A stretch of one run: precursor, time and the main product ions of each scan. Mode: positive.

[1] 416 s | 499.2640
(453.2590, 100)  (431.2770, 46)  (90.9773, 42)

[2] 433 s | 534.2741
(465.2529, 100)  (447.2413, 28)  (483.2633, 19)  (429.2317, 13)  (493.2465, 9)  (411.2224, 9)  (511.2546, 6)  (262.9231, 5)

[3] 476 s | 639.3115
(224.0659, 100)  (335.1345, 85)  (347.1342, 36)  (639.3134, 32)  (212.0659, 29)  (337.1501, 29)  (313.1522, 19)  (619.3052, 9)  (315.1679, 8)  (211.0585, 6)  (210.0499, 5)  (349.1513, 4)

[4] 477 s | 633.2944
(347.1279, 100)  (349.1436, 69)  (633.2944, 64)  (508.2122, 39)  (329.1175, 27)  (367.1550, 24)  (365.1384, 20)  (224.0595, 15)  (454.2008, 14)  (385.1448, 12)  (359.1281, 11)  (510.2296, 8)  (240.0541, 7)  (254.0702, 7)  (331.1324, 7)  (377.1362, 6)  (383.1281, 4)  (242.0701, 4)  (222.0436, 4)  (361.1422, 4)  (364.0127, 4)

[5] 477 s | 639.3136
(224.0659, 100)  (335.1344, 86)  (347.1341, 38)  (639.3105, 35)  (337.1501, 29)  (212.0662, 28)  (313.1518, 20)  (315.1681, 10)  (619.3055, 7)  (211.0583, 6)  (210.0498, 6)  (349.1507, 5)

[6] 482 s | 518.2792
(431.2472, 100)  (467.2685, 92)  (413.2364, 80)  (449.2577, 78)  (495.2635, 43)  (477.2526, 20)  (395.2247, 18)  (472.2719, 6)  (518.2779, 4)

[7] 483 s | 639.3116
(224.0660, 100)  (335.1343, 97)  (337.1497, 34)  (639.3140, 33)  (347.1335, 29)  (212.0658, 27)  (313.1529, 21)  (315.1682, 9)  (619.3047, 8)  (211.0585, 4)

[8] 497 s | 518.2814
(449.2577, 100)  (431.2473, 89)  (413.2365, 80)  (467.2690, 66)  (495.2624, 50)  (395.2257, 18)  (477.2517, 14)  (500.3463, 10)

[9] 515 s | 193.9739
(135.0444, 100)  (130.0170, 81)  (170.9577, 73)  (152.9474, 56)  (111.9690, 51)  (170.9723, 40)  (129.9790, 27)  (107.0500, 23)  (142.9778, 22)  (148.0273, 21)  (91.0836, 20)  (108.0578, 20)  (152.0497, 19)  (161.8109, 18)

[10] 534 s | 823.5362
(449.2579, 100)  (431.2477, 69)  (823.5393, 53)  (413.2365, 44)  (467.2674, 14)  (395.2260, 6)

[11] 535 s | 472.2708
(449.2578, 100)  (431.2472, 66)  (413.2368, 51)  (467.2692, 19)  (395.2246, 7)  (472.2728, 5)

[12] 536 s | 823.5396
(449.2581, 100)  (431.2478, 77)  (823.5398, 54)  (413.2371, 51)  (467.2692, 17)  (395.2248, 10)  (472.2738, 5)

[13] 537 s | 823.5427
(449.2579, 100)  (431.2481, 54)  (823.5414, 49)  (413.2362, 39)  (467.2676, 13)  (395.2250, 8)

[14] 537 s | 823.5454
(449.2575, 100)  (431.2471, 53)  (823.5408, 44)  (413.2359, 36)  (467.2672, 12)  (395.2288, 7)  (121.9838, 5)  (289.9561, 5)  (384.2094, 4)

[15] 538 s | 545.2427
(499.2344, 100)  (517.2460, 47)  (481.2252, 25)  (471.2396, 18)  (453.2256, 10)

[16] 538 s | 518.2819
(449.2579, 100)  (431.2469, 58)  (413.2369, 26)  (467.2685, 19)  (472.2726, 5)

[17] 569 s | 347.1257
(347.1261, 100)  (91.9231, 10)  (80.9489, 8)  (218.0774, 6)  (186.1984, 5)  (81.0698, 5)  (96.0776, 5)

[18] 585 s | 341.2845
(323.2747, 100)  (341.2889, 77)  (109.1016, 23)  (95.0863, 20)  (213.1643, 18)  (81.0705, 16)  (159.1173, 15)  (161.1331, 14)  (227.1794, 12)  (187.1484, 12)  (173.1331, 12)  (135.1171, 12)  (147.1169, 11)  (149.1325, 10)  (133.1018, 10)  (145.1010, 10)  (85.0655, 9)  (121.1016, 9)  (107.0863, 8)  (93.0705, 8)  (241.1950, 8)  (83.0861, 8)  (253.1961, 8)  (217.1604, 7)  (267.2118, 7)  (229.1934, 6)  (189.1630, 6)  (123.1178, 6)  (199.1494, 6)  (215.1815, 5)  (108.0893, 5)  (119.0859, 5)

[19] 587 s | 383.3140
(383.3138, 100)  (255.2116, 5)  (365.3210, 4)  (81.0703, 2)  (254.2035, 2)  (176.8098, 2)  (147.1173, 2)  (215.9507, 2)  (159.1174, 2)  (142.0175, 2)  (161.1315, 2)

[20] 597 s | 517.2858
(517.2885, 100)  (176.9926, 51)  (251.0292, 35)  (195.0029, 20)  (425.2438, 15)  (499.3395, 5)  (443.2526, 4)  (321.2767, 3)  (499.2755, 3)  (219.0629, 2)  (89.0601, 2)  (363.2888, 2)

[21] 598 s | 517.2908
(517.2883, 100)  (176.9925, 55)  (251.0295, 40)  (425.2426, 21)  (195.0034, 20)  (499.3387, 6)  (443.2530, 4)  (363.2855, 4)  (499.2758, 3)

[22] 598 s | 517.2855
(517.2884, 100)  (176.9927, 52)  (251.0295, 32)  (195.0034, 18)  (425.2440, 18)  (499.3390, 7)  (363.2863, 4)  (499.2726, 3)  (321.2768, 3)  (443.2534, 2)  (119.0868, 2)  (91.9232, 2)  (224.0231, 2)  (145.9767, 2)

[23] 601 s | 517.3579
(517.3518, 100)  (499.3405, 31)  (337.2727, 18)  (176.9924, 11)  (251.0299, 9)  (195.0038, 6)  (425.2439, 5)  (499.2721, 3)  (91.9217, 3)  (425.2997, 2)  (203.0681, 2)  (483.3420, 2)  (469.3268, 2)  (95.8734, 1)  (92.0262, 1)

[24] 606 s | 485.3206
(321.2766, 100)  (485.3165, 92)  (187.0368, 72)

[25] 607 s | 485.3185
(321.2766, 100)  (485.3241, 85)  (187.0368, 72)

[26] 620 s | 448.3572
(430.3449, 100)  (151.0756, 80)  (191.1070, 29)  (171.0809, 29)  (448.3568, 27)  (412.3340, 23)  (150.0679, 17)  (172.0842, 17)  (152.0826, 8)  (165.0914, 7)  (90.9774, 6)  (177.0910, 5)  (164.0831, 5)  (109.1016, 5)  (149.0963, 5)  (407.3315, 4)  (81.0710, 4)

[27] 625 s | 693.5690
(693.5673, 100)  (465.2355, 11)  (557.2814, 10)  (198.9764, 6)  (77.0640, 4)  (184.8905, 3)  (353.2675, 3)  (552.5187, 2)  (91.9240, 2)  (159.8087, 2)  (260.7171, 2)  (129.0999, 2)  (240.8337, 2)

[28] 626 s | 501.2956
(501.2956, 100)  (483.3451, 56)  (321.2766, 34)  (203.0681, 10)  (486.3319, 7)  (453.3366, 2)

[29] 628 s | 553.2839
(485.3605, 100)  (349.2119, 28)

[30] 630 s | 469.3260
(469.3255, 100)  (443.3494, 17)  (425.3395, 15)  (451.3182, 14)  (188.0710, 11)  (187.0364, 5)  (205.0962, 4)  (128.9535, 3)  (159.0912, 3)  (188.0437, 2)  (146.0600, 2)  (155.0098, 1)  (109.1014, 1)  (338.8438, 1)  (158.9633, 1)  (226.9505, 1)  (90.9770, 1)  (308.1268, 1)  (451.2619, 1)  (90.9267, 1)  (90.9211, 1)  (77.0951, 1)

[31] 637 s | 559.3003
(491.3120, 100)  (513.2940, 18)  (341.2420, 13)  (112.0873, 7)  (491.2422, 6)  (269.0807, 4)  (193.0835, 4)  (184.8898, 4)

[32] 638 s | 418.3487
(400.3340, 100)  (177.0913, 36)  (151.0756, 31)  (137.0600, 24)  (150.0677, 16)  (138.0678, 14)  (191.1071, 14)  (136.0524, 8)  (386.2820, 7)  (95.0861, 5)  (152.0836, 4)  (109.1016, 4)

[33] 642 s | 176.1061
(135.0793, 100)  (134.0716, 46)  (176.1060, 40)  (94.0532, 14)  (82.0533, 7)  (108.0687, 5)  (93.0454, 5)

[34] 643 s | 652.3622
(115.0370, 100)  (388.2650, 15)  (652.3563, 14)

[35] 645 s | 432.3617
(414.3495, 100)  (151.0755, 46)  (191.1068, 17)  (150.0677, 13)  (165.0912, 11)  (164.0834, 7)  (152.0835, 5)

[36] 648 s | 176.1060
(135.0792, 100)  (134.0714, 46)  (176.1059, 40)  (94.0531, 14)  (82.0532, 7)  (108.0686, 5)  (93.0453, 4)

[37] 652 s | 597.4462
(597.4492, 100)  (468.3581, 36)  (318.2171, 11)  (428.3657, 4)  (151.0986, 4)  (165.0916, 4)  (189.1254, 4)  (261.1458, 3)  (85.0767, 3)  (219.1357, 2)  (429.3714, 2)  (259.2039, 2)  (191.1037, 2)  (247.1310, 2)  (152.1177, 2)  (205.1221, 2)  (193.0455, 2)  (319.2238, 2)  (546.8773, 2)  (306.8449, 1)

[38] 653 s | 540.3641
(483.3454, 100)  (540.3674, 64)  (468.3587, 49)  (258.0742, 22)  (91.9223, 12)  (455.3527, 8)  (109.1024, 7)  (469.2857, 6)  (83.0865, 6)  (120.0308, 6)  (184.0904, 6)

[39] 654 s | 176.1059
(135.0792, 100)  (134.0714, 46)  (176.1058, 42)  (94.0531, 14)  (82.0532, 8)  (108.0686, 5)  (93.0453, 4)  (95.0609, 4)

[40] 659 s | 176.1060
(135.0792, 100)  (134.0715, 44)  (176.1058, 43)  (94.0531, 14)  (82.0532, 8)  (108.0686, 5)  (93.0453, 4)  (95.0609, 4)

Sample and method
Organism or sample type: Mus musculus
MS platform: Q Exactive
Sample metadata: method: C18 reverse phase, positive ESI, Q Exactive; time: day 82; material: feces; extract: methanol-water (4:1); treatment: normal chow diet (control); health: healthy
Data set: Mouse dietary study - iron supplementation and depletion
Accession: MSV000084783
